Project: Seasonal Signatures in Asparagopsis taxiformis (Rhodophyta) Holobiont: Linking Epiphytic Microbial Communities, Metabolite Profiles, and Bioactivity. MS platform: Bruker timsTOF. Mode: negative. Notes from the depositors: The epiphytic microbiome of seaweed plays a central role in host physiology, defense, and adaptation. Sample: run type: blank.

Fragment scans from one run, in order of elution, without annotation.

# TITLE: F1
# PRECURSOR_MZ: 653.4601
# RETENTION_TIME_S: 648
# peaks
434.3024=11
313.2956=13
312.2917=74
162.9836=12
139.0210=19
118.9929=7
113.9886=6
112.9858=100
END

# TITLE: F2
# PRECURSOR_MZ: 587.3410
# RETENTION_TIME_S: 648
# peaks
533.3503=38
112.9859=100
END

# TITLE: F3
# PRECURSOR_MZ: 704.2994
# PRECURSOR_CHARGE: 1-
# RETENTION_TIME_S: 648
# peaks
644.5827=22
643.5753=51
642.5715=96
337.3066=23
312.2899=100
END

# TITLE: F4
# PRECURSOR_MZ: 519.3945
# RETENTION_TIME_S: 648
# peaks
475.3929=5
475.3807=7
474.3877=31
473.3855=100
254.2230=4
END

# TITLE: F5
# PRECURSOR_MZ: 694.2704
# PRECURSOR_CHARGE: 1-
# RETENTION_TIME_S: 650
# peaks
330.2789=51
126.9050=100
END

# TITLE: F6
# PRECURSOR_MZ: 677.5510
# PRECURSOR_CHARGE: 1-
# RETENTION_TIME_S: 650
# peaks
202.9974=29
126.9045=100
END

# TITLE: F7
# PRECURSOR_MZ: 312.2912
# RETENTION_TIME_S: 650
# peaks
292.8937=100
END

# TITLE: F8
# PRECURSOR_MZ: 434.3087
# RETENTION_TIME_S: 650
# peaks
339.3250=100
312.2883=91
END

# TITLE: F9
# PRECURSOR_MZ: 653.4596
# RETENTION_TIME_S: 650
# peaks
617.4856=4
534.3033=5
484.2926=5
434.3102=4
313.2944=16
313.2834=6
312.2909=100
218.9846=4
189.0199=6
162.9823=47
139.0219=54
118.9930=11
112.9857=68
END

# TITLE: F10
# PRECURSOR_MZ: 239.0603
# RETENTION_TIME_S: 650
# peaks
223.0256=51
221.0672=100
END

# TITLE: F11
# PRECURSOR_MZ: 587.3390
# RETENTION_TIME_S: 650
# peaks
585.4540=10
534.3527=38
533.3542=74
112.9867=100
END

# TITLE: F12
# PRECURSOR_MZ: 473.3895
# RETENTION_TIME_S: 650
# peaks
473.3849=100
457.3521=8
387.2764=11
END
